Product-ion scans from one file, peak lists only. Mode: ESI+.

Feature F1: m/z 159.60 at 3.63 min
142.90 2
141.95 3
117.01 2
103.94 4
102.91 100
101.95 12
90.79 5
57.92 1
56.80 20

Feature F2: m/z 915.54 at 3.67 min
898.99 15
897.91 34
896.79 83
895.76 100
886.91 1
878.08 7
686.27 1
592.73 1
560.59 3
545.68 2
515.55 1
505.64 1
489.41 2
462.46 4
406.41 3
388.36 1
369.55 1

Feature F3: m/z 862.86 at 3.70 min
847.05 2
845.75 62
844.74 100
843.70 39
833.77 2
831.68 3
827.66 12
826.88 6
817.72 9
816.87 2
813.41 2
797.36 1
648.64 1
624.32 2
610.82 1
583.55 2
533.41 2
509.35 18
508.59 4
494.64 1
493.46 10
491.59 3
474.50 3
440.41 3
438.50 2
425.00 1
409.41 3
376.36 1

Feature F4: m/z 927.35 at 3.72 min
910.75 10
909.85 40
908.83 99
907.73 100
890.66 12
868.06 6
549.50 7
519.50 7
495.51 6
494.40 6
493.64 6
492.62 7
480.42 5
479.47 8
478.43 8
477.60 6
474.49 6
473.54 6
464.57 9
463.57 6
462.55 7
459.44 7
458.31 7
450.64 16
448.68 6
436.49 9
430.43 7
422.48 7

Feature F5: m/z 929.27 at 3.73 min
912.85 25
912.16 43
911.64 50
910.95 66
910.25 49
909.75 100
902.09 3
899.77 6
885.49 7
884.87 8
830.18 3
702.71 12
507.63 11
495.45 4
491.27 3
478.64 4
471.64 9
464.64 8
461.55 3
453.55 4
452.55 3
449.36 3
434.59 7

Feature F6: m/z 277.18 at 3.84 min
260.00 6
259.04 20
258.02 100
249.01 2
245.99 3
245.02 9
243.98 54
243.03 17
242.02 6
232.97 2
232.03 5
231.07 23
230.03 2
229.06 1
228.00 2
226.02 3
216.99 2
215.98 2
214.99 2
213.03 2
212.06 10
211.05 1
210.07 6
203.03 2
202.01 5
198.07 1
189.02 1
181.94 1

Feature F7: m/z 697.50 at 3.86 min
686.92 19
681.41 13
680.44 47
679.89 25
679.26 68
678.33 68
677.40 14
675.81 28
672.96 15
661.38 12
654.38 21
652.33 13
651.19 14
649.95 14
647.56 16
642.17 14
636.19 16
634.31 17
629.71 18
627.64 13
624.41 13
622.74 12
606.36 22
590.09 14
517.14 18
516.13 25
412.09 12
360.20 100

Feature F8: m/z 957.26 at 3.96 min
941.23 11
940.37 21
939.62 31
938.95 83
938.10 100
937.30 80
935.86 22
934.27 17
929.88 28
927.22 11
924.23 15
921.94 20
912.37 18
911.41 15
910.31 18
895.45 43
892.13 13
891.03 31
889.65 26
887.81 24
883.69 16
866.77 12
865.05 12
854.95 14
849.41 13
827.13 11
797.05 12
685.77 12

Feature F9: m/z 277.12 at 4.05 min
260.01 6
259.02 21
258.00 100
248.94 1
246.00 3
244.97 9
244.00 46
243.04 16
242.09 4
233.05 2
232.03 3
231.04 23
230.06 1
228.08 2
226.02 2
215.95 1
214.99 2
213.04 1
212.06 9
211.07 1
210.05 6
203.09 2
201.98 5
189.02 1

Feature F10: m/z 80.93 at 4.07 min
78.84 36
69.80 100
60.84 28

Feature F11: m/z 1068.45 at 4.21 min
1054.31 24
1053.68 10
1052.82 6
1051.16 31
1049.51 31
1046.55 7
1045.54 18
1044.23 12
1043.64 6
1034.96 12
1019.14 12
1018.59 13
1010.54 27
1010.03 64
1005.50 19
1003.72 20
1002.86 9
1001.57 29
1000.98 100
996.22 22
994.86 12
984.05 12
965.96 12
952.21 20
945.41 11
895.41 12
713.36 6
577.04 13

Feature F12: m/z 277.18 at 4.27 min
259.98 6
259.05 19
258.06 100
249.16 1
246.01 2
245.02 7
244.01 43
242.98 14
242.02 5
232.96 1
231.98 4
231.01 21
230.07 2
228.06 2
226.11 2
215.97 2
215.03 1
213.04 1
212.02 8
211.01 1
210.07 5
202.98 3
202.02 4
189.04 1
182.09 1

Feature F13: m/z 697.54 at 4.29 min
680.22 27
679.13 41
678.10 19
673.83 8
668.31 6
653.16 8
652.04 15
651.13 11
650.49 6
649.98 16
636.78 6
636.18 7
630.04 13
628.98 14
627.86 8
617.05 6
613.36 5
607.15 6
598.58 6
562.06 6
561.18 7
560.57 9
551.09 7
550.18 7
526.94 5
517.23 6
516.05 9
360.31 100

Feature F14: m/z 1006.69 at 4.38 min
995.70 39
991.78 14
989.74 49
988.37 62
987.67 68
986.88 100
985.27 17
983.34 40
982.28 41
976.05 34
974.27 30
963.13 15
961.13 34
960.40 25
959.63 27
948.01 36
942.13 14
940.29 24
936.72 22
933.70 29
923.96 13
904.58 14
880.55 17
877.90 18
874.51 17
861.95 20
860.24 19
702.50 13

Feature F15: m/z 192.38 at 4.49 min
183.71 2
182.97 13
181.96 1
180.20 2
175.93 3
174.89 25
173.89 100
172.98 28
169.84 1
163.92 3
163.04 2
161.89 3
160.43 2
151.80 14
150.96 2
149.82 8
148.89 1
145.93 2
145.06 1
135.09 2
132.91 2
127.94 1
124.72 4
122.91 3
121.05 1
118.97 3
62.84 3
61.94 1

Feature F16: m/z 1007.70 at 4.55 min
991.64 18
990.55 16
989.67 14
988.88 100
988.04 65
985.95 12
985.17 15
984.28 21
979.64 13
979.04 26
977.73 12
976.60 20
973.55 16
972.90 12
964.87 9
964.25 28
962.77 19
957.94 9
956.28 14
953.65 23
946.68 9
938.74 21
937.76 27
912.78 13
904.09 14
893.09 12
862.72 15
856.41 13

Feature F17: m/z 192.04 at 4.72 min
183.11 7
179.97 2
174.87 17
173.92 100
172.97 50
171.03 2
170.46 2
167.82 4
162.81 2
161.95 3
150.84 3
149.85 36
146.91 2
135.02 2
124.86 1
123.75 3
122.83 24
121.85 3
121.05 2
118.80 4
95.06 2
62.84 4
61.80 2

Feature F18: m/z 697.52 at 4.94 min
697.82 7
681.09 25
680.17 45
679.23 68
678.23 100
666.95 14
654.51 16
653.53 9
653.00 7
652.35 41
651.03 15
650.03 17
637.95 10
637.12 16
636.58 13
636.01 15
629.97 23
628.96 52
627.99 38
613.00 8
612.07 16
606.94 10
561.07 10
559.95 9
550.31 15
544.94 8
527.29 11
493.10 15

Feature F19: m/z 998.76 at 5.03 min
982.42 47
980.91 49
979.76 100
979.09 50
975.67 36
974.59 14
973.95 15
966.44 38
964.45 28
961.67 33
958.77 16
956.16 37
954.86 15
953.72 32
953.20 38
952.32 12
934.67 15
933.23 17
930.96 12
929.95 14
929.26 30
923.96 19
912.69 15
887.87 23
885.13 14
835.55 25
812.96 13
808.50 13

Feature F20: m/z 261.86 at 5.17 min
244.97 66
244.01 19
243.09 7
234.03 1
232.99 2
230.00 3
215.01 1
198.01 2
136.02 2
132.95 6
131.95 100
86.86 1
85.90 17

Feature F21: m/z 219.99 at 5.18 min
210.31 17
204.06 7
203.05 25
201.95 81
201.01 79
192.11 11
191.04 11
189.77 16
188.85 16
184.06 7
177.08 16
176.02 14
173.76 4
173.05 16
163.12 5
160.90 4
158.85 11
150.94 22
150.33 4
145.08 8
135.03 5
129.99 20
119.03 26
118.03 8
101.85 11
94.98 5
90.90 10
89.83 100

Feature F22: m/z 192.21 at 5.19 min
183.71 2
183.06 12
179.86 2
174.86 30
173.91 100
172.99 43
170.69 1
169.66 1
167.81 1
163.94 2
162.47 1
161.93 4
151.70 1
150.86 2
149.86 18
148.99 2
147.02 1
145.01 1
134.97 2
132.85 2
131.00 2
124.79 1
122.77 22
121.92 1
118.86 1
62.76 3
61.79 1

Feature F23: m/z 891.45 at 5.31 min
875.55 12
874.40 100
873.53 91
872.70 99
871.64 74
868.64 17
867.60 19
866.67 13
863.55 22
862.65 15
861.78 46
861.19 32
860.65 18
849.27 12
848.44 44
844.99 16
844.38 37
843.65 46
841.54 15
835.65 12
833.64 11
830.04 12
823.72 26
822.99 25
807.36 13
687.23 22
663.01 10
449.36 13

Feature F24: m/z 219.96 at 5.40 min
210.83 6
210.01 12
203.95 7
203.09 22
201.94 82
200.97 64
199.09 4
196.77 9
189.04 12
184.05 7
176.84 4
175.99 16
175.00 7
173.85 7
172.88 15
170.93 5
160.04 7
158.90 7
151.85 4
150.86 16
147.97 6
130.02 12
120.01 7
118.97 27
118.01 4
117.00 6
101.92 9
89.90 100

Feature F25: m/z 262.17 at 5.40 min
244.99 87
244.03 16
243.07 6
233.14 2
229.95 5
198.05 2
135.96 1
132.99 6
131.95 100
85.90 14

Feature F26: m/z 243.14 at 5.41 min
227.12 2
226.04 4
225.00 15
216.09 11
198.04 100
197.06 21
130.12 1
111.84 1
85.90 24

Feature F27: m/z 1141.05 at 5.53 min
1123.97 8
1122.82 2
1120.38 3
1119.30 36
1118.61 60
1118.04 100
1110.89 3
1110.17 6
1109.36 15
1108.55 4
1103.39 3
1097.28 2
1096.64 6
1096.04 4
1091.73 2
1074.54 2
1073.80 8
1066.67 2
1061.59 2
1060.46 5
1041.50 2
1040.99 5
1039.91 2
1027.01 5
1026.37 4
1019.95 2
1004.70 5
998.28 2

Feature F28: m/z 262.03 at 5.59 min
245.04 69
244.03 17
243.02 6
233.05 2
230.02 3
214.96 1
198.04 1
132.91 7
131.91 100
85.90 14

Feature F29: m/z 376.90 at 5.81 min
360.09 6
359.09 44
358.17 22
347.96 6
346.22 7
341.02 8
332.18 6
330.23 6
319.14 5
316.94 28
316.08 15
314.05 5
309.01 10
299.21 5
294.01 5
286.81 19
286.14 15
261.13 18
256.89 11
248.04 14
246.80 7
245.08 10
231.07 6
229.99 100
206.71 6
196.79 11
156.15 4
139.99 11

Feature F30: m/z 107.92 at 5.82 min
95.36 35
92.96 6
90.73 14
89.92 2
88.86 100
86.48 13
83.78 1
81.00 4
79.88 5
78.83 90
72.96 7
64.99 5
60.89 13
59.85 2
58.76 5

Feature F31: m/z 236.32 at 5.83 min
220.08 2
218.95 4
218.02 15
217.01 33
209.03 3
208.03 9
207.03 62
192.03 1
190.99 8
189.95 18
179.00 3
177.11 2
173.99 2
166.93 12
165.90 100
162.90 7
162.02 56
158.98 3
146.04 3
139.09 1
137.89 14
122.87 1
121.84 2
118.95 2
117.95 17
110.94 4
109.87 48
69.80 6

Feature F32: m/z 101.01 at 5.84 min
91.39 1
83.99 16
82.86 100
81.84 11
72.77 4
71.89 12
70.82 2
58.81 4
57.01 5
55.93 11
54.86 7

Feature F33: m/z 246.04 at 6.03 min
235.86 7
230.99 10
230.00 59
229.05 31
227.99 65
227.07 70
218.06 14
217.03 100
210.08 5
208.97 7
203.05 7
202.12 38
201.06 11
200.00 14
199.01 18
186.05 6
184.95 11
182.00 5
181.04 85
176.85 38
175.00 6
170.94 7
155.94 15
147.03 4
121.02 9
119.95 46
108.81 9
90.77 7

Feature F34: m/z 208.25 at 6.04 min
199.57 5
198.26 5
191.96 23
190.94 32
189.93 57
189.06 29
181.01 28
179.98 7
179.08 6
166.97 6
165.99 13
164.92 7
163.89 4
163.02 4
152.86 6
148.97 10
147.05 6
139.96 100
136.93 7
133.01 3
132.05 3
131.06 4
124.86 7
122.78 10
120.80 7
118.02 3
111.00 3
83.89 4

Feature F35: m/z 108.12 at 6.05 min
96.99 3
96.06 13
95.20 3
92.91 7
92.04 2
91.00 27
90.41 1
88.82 14
87.56 4
86.65 8
82.92 2
80.87 4
79.95 9
78.87 100
70.86 1
60.90 2
58.80 4
57.87 1

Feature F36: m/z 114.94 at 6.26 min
103.19 11
102.26 15
97.91 3
96.85 100
95.88 95
94.40 2
93.86 1
93.34 7
86.85 7
85.87 32
84.97 3
83.89 6
79.78 5
78.85 55
72.92 6
71.91 9
70.89 7
69.83 66
68.83 16
67.78 8

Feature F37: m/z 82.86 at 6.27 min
80.75 8
79.91 9
79.24 45
78.72 11
70.95 8
70.12 100
61.97 6
61.16 33
54.93 16

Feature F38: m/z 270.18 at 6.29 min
263.44 33
254.19 10
253.14 13
252.09 100
250.98 51
243.00 9
242.18 24
240.98 25
233.56 31
229.03 11
228.15 56
227.24 26
226.23 16
225.29 18
224.13 14
223.07 46
220.81 8
213.08 11
211.16 11
210.19 16
209.22 26
198.20 10
195.03 41
181.23 10
180.02 9
172.00 9
139.09 9
126.03 16

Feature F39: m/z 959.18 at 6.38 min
958.82 13
942.50 19
941.77 16
940.87 100
939.90 21
939.32 28
936.46 9
935.44 49
934.59 8
924.79 13
923.09 12
920.38 18
916.87 8
915.33 43
913.86 21
913.08 35
911.92 20
899.50 9
895.59 8
892.50 9
891.09 22
890.50 8
870.09 16
856.86 10
796.40 8
778.00 17
774.23 10
753.23 9

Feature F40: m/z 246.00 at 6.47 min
236.09 5
231.06 10
229.99 52
229.04 22
228.01 44
227.03 62
217.99 11
217.03 100
210.07 5
209.07 5
202.97 6
201.99 34
200.99 7
199.92 11
199.04 15
186.02 4
184.92 8
181.02 77
176.87 27
175.05 5
170.94 6
156.06 6
154.89 7
146.95 4
121.05 7
119.98 59
108.91 8
90.86 5

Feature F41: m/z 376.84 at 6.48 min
360.11 8
359.07 28
357.98 32
353.56 3
333.98 5
329.86 9
316.86 21
308.91 7
307.95 6
294.19 4
286.77 6
285.56 3
280.19 3
262.37 3
261.85 4
260.97 23
256.85 8
248.16 9
247.19 5
244.91 15
243.12 3
234.93 3
229.86 100
196.93 6
196.15 4
155.97 5
139.97 13
118.05 4

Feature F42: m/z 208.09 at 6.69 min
192.03 8
190.88 19
189.83 84
189.01 26
185.76 2
185.01 2
181.93 2
180.97 12
179.07 6
166.10 4
165.18 2
164.00 2
163.03 4
161.94 3
160.98 2
152.06 2
151.05 6
149.04 4
148.05 2
139.94 100
139.32 2
136.97 5
132.99 2
131.08 10
124.98 2
122.79 41
120.86 5
109.81 5

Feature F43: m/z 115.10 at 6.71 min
103.84 2
103.17 6
102.16 14
97.97 6
96.90 100
95.94 98
94.47 2
93.34 5
87.03 10
85.85 35
84.88 3
83.98 6
79.95 3
78.81 63
72.87 4
71.80 9
70.95 6
69.83 76
68.83 22
67.87 6

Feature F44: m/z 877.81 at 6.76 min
861.44 7
860.41 100
859.56 65
858.94 82
853.70 8
851.61 7
850.60 13
849.38 28
848.21 31
847.22 20
834.34 6
833.41 4
831.73 16
830.60 51
829.41 51
817.95 6
810.31 4
809.75 8
808.97 7
804.10 7
763.20 5
731.15 7
710.03 7
709.22 7
663.37 10
573.99 4
565.20 5
534.19 9

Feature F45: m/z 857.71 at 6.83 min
840.96 27
840.23 86
839.34 43
838.52 100
837.58 23
835.04 17
834.38 20
833.50 25
831.23 10
814.50 11
813.19 15
812.07 45
811.08 32
797.81 19
789.86 22
788.90 61
767.51 16
762.01 12
722.00 11
712.01 16
710.08 17
705.06 17
696.36 14
691.87 10
677.27 16
636.99 11
536.08 25
515.14 25

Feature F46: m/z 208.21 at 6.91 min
199.56 5
199.06 2
192.04 14
190.87 33
189.86 82
189.05 28
187.21 4
180.97 22
179.11 6
178.53 2
167.05 4
166.02 10
165.01 9
164.07 7
161.94 3
160.93 5
152.99 3
151.06 7
148.97 8
147.98 4
139.95 100
137.02 6
135.82 5
130.92 9
124.87 10
122.86 15
120.98 5
84.03 3

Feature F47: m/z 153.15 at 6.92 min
143.54 5
140.82 5
140.27 15
135.95 10
134.93 100
133.93 85
132.07 5
131.42 4
129.78 23
128.83 24
127.87 3
124.91 22
124.05 11
123.02 9
111.85 69
110.85 94
109.86 49
108.94 23
107.85 17
107.01 15
105.94 5
97.07 6
94.98 13
93.89 6
92.88 13
83.91 4
80.95 3
69.94 7

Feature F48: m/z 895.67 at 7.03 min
878.94 55
877.86 88
876.81 100
875.79 44
492.63 10
483.41 17
478.51 11
476.66 16
469.54 31
467.57 14
465.51 12
464.56 15
462.43 13
461.53 11
456.52 15
455.54 26
454.58 11
453.42 23
448.52 17
446.55 11
441.48 28
440.53 11
439.46 16
434.55 15
433.42 10
428.55 10
427.52 15
413.37 12

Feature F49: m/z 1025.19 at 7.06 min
1008.04 94
1007.06 100
1006.01 79
995.86 6
990.19 11
989.68 7
988.95 6
967.73 3
561.58 6
535.45 3
532.55 3
502.59 5
491.51 6
475.64 3
473.45 3
462.91 3
444.64 3
384.45 3

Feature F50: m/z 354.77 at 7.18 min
355.10 6
338.17 8
337.22 88
336.36 100
335.39 3
320.27 5
319.22 38
301.25 5
281.09 2
267.13 3
264.22 2
253.13 4
241.14 5
239.07 4
235.19 3
227.17 3
225.10 3
221.14 3
213.05 3
211.07 3
196.95 2
195.09 2
167.05 2
165.04 2
152.96 2
138.94 2
125.01 4
110.93 4

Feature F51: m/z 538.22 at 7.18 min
536.55 20
521.33 9
520.46 35
519.45 100
518.52 65
501.57 10
492.50 4
483.47 5
480.43 5
479.35 5
478.38 5
466.57 5
464.40 4
452.35 6
438.51 6
410.34 4
396.41 8
382.36 5
380.29 4
368.59 5
354.38 6
340.36 5
326.32 7
312.32 7
298.25 5
297.25 4
284.24 5
270.21 5

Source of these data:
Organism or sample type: Streptomyces roseosporus
Instrument: LTQ FT
Study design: Streptomyces roseosporus colonies grown on agar were treated with an actinobacterial signaling metabolite and compared with untreated controls. Colonies were sampled by nanoDESI-MS over several days to follow the effect of the signal.
Sample: medium: agar medium; extract: polar; treatment: actinobacterial signaling metabolite (HYM); time: day 3; material: colony on agar; method: nanoDESI-MS, LTQ FT
Dataset: Streptomyces roseosporus vs. bacterial signaling metabolite
